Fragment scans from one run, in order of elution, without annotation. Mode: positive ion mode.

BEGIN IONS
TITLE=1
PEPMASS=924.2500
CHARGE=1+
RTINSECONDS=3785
105.0221 1
141.0636 1
163.0598 1
207.0675 2
210.7812 2
222.2422 1
223.0637 4
237.0794 100
238.0799 21
239.0762 19
311.0971 2
312.0971 1
313.0971 2
355.0683 2
359.0240 2
575.6254 1
680.3516 2
695.6573 2
END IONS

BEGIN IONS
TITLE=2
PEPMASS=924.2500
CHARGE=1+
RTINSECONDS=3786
206.9799 8
237.0470 100
238.0386 35
239.0405 29
281.0188 5
311.0729 12
312.0480 5
313.1713 6
341.0320 5
355.0276 7
371.1776 8
372.1151 5
373.1065 5
385.1573 5
429.1107 8
431.1259 7
445.1779 6
447.1433 7
END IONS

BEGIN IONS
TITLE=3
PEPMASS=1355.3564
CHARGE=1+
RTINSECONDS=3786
283.0965 36
355.2704 17
373.1139 21
639.2316 32
670.1893 68
730.9102 22
758.2478 28
801.2599 79
809.8091 22
952.7373 61
1153.9078 19
1198.1572 56
1267.2444 55
1296.2573 68
1300.6660 92
1310.5770 89
1327.8112 18
1338.3119 100
END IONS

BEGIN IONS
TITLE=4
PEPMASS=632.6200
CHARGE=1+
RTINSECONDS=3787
93.0701 3
95.0858 7
97.1015 3
107.0858 2
109.1015 4
121.1014 4
135.1171 3
252.2689 13
253.2724 14
254.2759 3
264.2692 92
265.2724 100
266.2757 31
282.2798 21
283.2830 23
284.2856 6
613.6115 5
614.6157 4
END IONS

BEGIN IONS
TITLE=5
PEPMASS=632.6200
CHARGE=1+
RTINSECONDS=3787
252.2521 1
253.2934 1
264.2573 48
265.2541 48
266.2406 10
282.2841 7
283.2795 6
284.2801 1
366.3994 2
367.3847 4
408.3952 1
409.4207 3
601.7043 15
602.7180 10
612.9967 4
613.7137 100
614.6461 64
615.5389 2
END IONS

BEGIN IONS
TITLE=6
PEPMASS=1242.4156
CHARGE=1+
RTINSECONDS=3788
543.2786 17
614.1880 27
683.1119 15
819.6173 16
913.0304 18
938.9456 18
985.8730 18
996.1156 16
1011.1760 17
1135.1240 18
1168.5758 19
1171.3809 27
1184.2865 28
1199.2502 21
1212.9948 25
1225.1897 100
1226.0996 44
1227.0433 22
END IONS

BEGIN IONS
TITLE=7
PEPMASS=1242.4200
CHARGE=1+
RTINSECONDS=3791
395.1887 38
551.0053 51
654.7750 46
738.6928 57
836.2261 99
941.9167 75
996.2228 65
1110.0347 60
1124.1180 43
1147.1541 43
1180.2479 45
1182.1476 94
1207.7433 61
1209.2609 78
1214.4298 100
1224.0037 39
1225.0690 79
1225.7361 59
END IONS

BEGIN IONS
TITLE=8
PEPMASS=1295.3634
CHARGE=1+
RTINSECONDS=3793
431.2555 82
504.1177 65
679.6202 41
758.4506 35
834.2988 49
842.6244 44
887.6017 37
1070.9718 35
1119.1624 100
1192.4189 55
1223.1721 54
1224.9373 47
1237.3339 37
1253.3678 49
1259.9911 41
1278.1614 89
1279.1907 64
1281.1602 36
END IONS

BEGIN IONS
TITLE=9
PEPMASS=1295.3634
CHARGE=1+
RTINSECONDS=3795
355.0739 41
356.1088 37
475.8398 43
703.6847 46
752.2876 43
766.6193 66
845.1989 31
966.0004 50
1042.5426 39
1063.8116 86
1082.3031 58
1188.0758 46
1194.1393 53
1235.2377 37
1236.2682 65
1244.3411 33
1260.3560 100
1276.9740 97
END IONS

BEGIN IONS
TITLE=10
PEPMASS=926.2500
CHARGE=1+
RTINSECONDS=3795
209.0770 11
237.0270 100
238.0312 60
239.0355 67
240.0081 20
313.0625 16
322.0157 9
373.1156 17
374.1961 10
447.1958 10
461.1676 10
535.3386 9
628.4927 11
643.5006 9
866.6193 23
881.8513 10
908.1385 14
908.9376 12
END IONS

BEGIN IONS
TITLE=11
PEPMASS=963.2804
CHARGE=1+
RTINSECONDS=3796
549.3623 18
617.6218 17
623.7772 14
712.0948 16
714.3066 16
728.6674 15
808.7944 14
809.8517 16
894.8802 18
903.5918 33
904.5321 40
920.2003 14
927.7927 27
931.8779 24
933.6174 20
944.8069 27
945.8126 100
946.6600 16
END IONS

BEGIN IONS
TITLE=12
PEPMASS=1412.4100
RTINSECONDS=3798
389.2145 15
430.5170 16
608.1473 14
773.6372 47
835.6100 53
975.0804 17
1042.1141 18
1092.6366 66
1097.3989 7
1166.3053 37
1264.5465 27
1312.4778 27
1352.8478 17
1394.4896 100
END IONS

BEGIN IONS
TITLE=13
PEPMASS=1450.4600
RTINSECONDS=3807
416.2972 43
726.8564 78
845.8323 50
869.4888 22
873.6771 88
875.7167 100
1117.1702 32
1125.3401 49
1135.4189 48
1162.0494 88
1192.1689 31
1391.3969 46
1406.4703 47
1414.1840 32
1420.5829 69
1423.6638 38
1432.5117 42
1434.9052 30
END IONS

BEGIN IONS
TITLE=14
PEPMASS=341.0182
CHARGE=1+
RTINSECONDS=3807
91.0577 6
324.9872 100
341.0181 56
END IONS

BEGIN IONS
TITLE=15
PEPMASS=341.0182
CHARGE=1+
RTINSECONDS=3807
137.1107 3
165.1489 2
177.1116 2
209.1418 2
253.2522 3
263.3088 2
267.2637 6
281.1774 13
282.2303 3
285.2259 5
295.2429 5
299.2639 6
304.3607 2
305.3695 7
322.2144 8
323.2122 19
324.9674 100
326.0279 34
END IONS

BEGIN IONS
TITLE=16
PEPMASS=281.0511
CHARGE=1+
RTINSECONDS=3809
221.1409 1
265.0200 13
266.0186 1
266.9996 3
281.0516 100
END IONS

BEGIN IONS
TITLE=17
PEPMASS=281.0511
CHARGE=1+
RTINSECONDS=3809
105.1034 4
135.1407 4
167.2044 6
169.0934 5
179.0448 4
183.1605 7
193.0992 5
207.1938 6
217.1870 5
220.1446 4
221.2166 18
223.2653 10
235.2455 7
237.1695 8
239.2090 15
245.2787 14
263.1878 100
263.8242 5
END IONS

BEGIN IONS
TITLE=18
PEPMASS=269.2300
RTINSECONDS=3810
93.0915 35
95.0850 23
109.1147 17
119.0690 20
121.1416 15
159.1586 29
161.0984 14
163.1408 16
173.1560 37
175.1187 45
177.1371 30
185.1527 19
187.1595 23
189.1726 36
199.1530 34
213.1615 100
227.1781 32
251.1931 34
END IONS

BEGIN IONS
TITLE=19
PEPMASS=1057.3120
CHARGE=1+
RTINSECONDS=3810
267.0474 35
281.0188 35
341.0823 81
342.0928 48
343.1003 47
355.1583 100
356.0962 43
357.0956 49
371.2352 84
372.1421 27
373.1134 24
429.1642 63
430.2808 55
431.1880 47
445.1019 64
446.1535 92
447.2054 33
519.1345 27
END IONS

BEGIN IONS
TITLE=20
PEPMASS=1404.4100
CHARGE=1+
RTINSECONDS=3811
681.6888 50
883.8707 48
903.7100 46
1146.8540 88
1182.5504 25
1259.0642 100
1359.4760 45
1374.3247 16
END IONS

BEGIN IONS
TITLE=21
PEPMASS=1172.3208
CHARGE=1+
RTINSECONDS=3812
577.3542 36
624.6919 39
749.1982 56
756.3386 90
808.0647 54
920.7047 44
932.9517 52
942.8279 40
979.1436 54
987.2649 65
1008.6359 46
1014.7996 49
1031.9254 42
1063.0651 49
1112.9741 66
1127.5590 83
1154.8694 57
1155.8058 100
END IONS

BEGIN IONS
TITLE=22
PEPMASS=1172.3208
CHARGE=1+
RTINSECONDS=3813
305.2102 37
342.1825 34
429.0511 34
437.8407 38
573.5015 35
754.5950 34
804.6440 39
806.1824 46
817.1476 37
930.8945 38
999.9819 44
1007.1211 57
1018.6650 45
1064.0521 43
1112.5315 48
1127.5333 37
1136.9756 40
1154.0989 100
END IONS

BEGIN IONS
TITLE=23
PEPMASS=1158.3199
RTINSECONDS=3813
266.9864 11
281.0830 35
340.9908 65
355.1308 84
371.1592 62
429.1947 43
445.0819 100
503.1320 23
519.1481 28
576.9602 15
809.6471 14
835.7860 9
836.7599 9
837.8224 9
996.7439 12
1017.7870 12
1122.8529 11
1140.1343 52
END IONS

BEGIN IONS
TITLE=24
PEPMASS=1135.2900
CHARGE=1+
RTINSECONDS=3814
149.0453 56
275.9717 50
277.8683 51
285.0089 76
300.0598 82
327.9206 50
355.0739 78
356.0663 77
357.0705 100
361.0252 73
362.0643 43
369.8613 51
515.9327 56
610.0912 49
746.6013 58
752.0705 53
847.7070 47
908.4885 55
END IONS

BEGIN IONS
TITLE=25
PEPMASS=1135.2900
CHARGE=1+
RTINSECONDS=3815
340.9765 34
342.0505 41
343.0027 40
355.1571 57
356.0541 61
357.0438 100
371.1713 79
372.1620 44
373.0929 75
374.1477 46
429.0702 39
430.1099 34
431.1495 49
432.1627 31
445.1485 34
446.1070 36
447.1572 85
448.1837 56
END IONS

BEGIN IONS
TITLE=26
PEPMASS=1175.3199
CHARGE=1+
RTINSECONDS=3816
356.2319 43
429.1173 37
564.3668 37
656.4791 34
659.6125 42
771.6890 100
785.0875 90
844.6450 57
855.5457 39
985.9877 37
994.2328 61
1091.0597 43
1098.2474 53
1100.1150 64
1115.9257 42
1131.9600 45
1140.0687 62
1142.2312 35
END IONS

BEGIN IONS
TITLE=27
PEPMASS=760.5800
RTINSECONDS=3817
184.0140 100
281.0283 10
282.0699 5
283.0383 6
364.3301 3
365.2919 3
392.3524 5
393.2951 6
394.4054 4
421.3286 4
429.1198 4
431.0937 6
503.0896 6
504.1864 6
505.1344 15
619.6313 94
742.7643 9
743.7019 2
END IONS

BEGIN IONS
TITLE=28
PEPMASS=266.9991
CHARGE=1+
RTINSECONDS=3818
99.0916 6
109.1053 6
111.1233 7
123.1081 13
151.0361 5
169.1265 22
181.0839 5
197.0937 9
203.1600 12
207.1433 19
209.1756 8
211.0561 27
221.1464 6
225.1021 9
231.0328 18
239.1530 11
249.1350 100
250.0349 9
END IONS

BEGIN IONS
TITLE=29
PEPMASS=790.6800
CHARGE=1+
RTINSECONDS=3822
184.0139 100
184.9711 14
186.0522 4
605.5879 34
649.6046 9
666.7065 2
731.6033 1
745.9181 1
747.5198 6
771.7878 2
772.7260 9
773.7234 2
END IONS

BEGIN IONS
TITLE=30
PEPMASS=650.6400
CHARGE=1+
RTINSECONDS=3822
95.0859 3
97.1015 2
109.1015 3
111.1172 1
123.1171 1
254.2846 2
266.2850 22
284.2955 42
302.3062 8
331.3365 1
349.3471 2
366.3741 3
614.6248 8
632.6354 100
650.6489 2
END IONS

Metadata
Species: Mus musculus
Mass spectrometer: LTQ Orbitrap Velos
Run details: time: 2 days; method: lipidomics LC-MS/MS positive mode, LTQ Orbitrap Velos; material: lung
Dataset: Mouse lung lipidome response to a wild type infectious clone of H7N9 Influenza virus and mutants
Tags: omics, lipidomics, H7N9
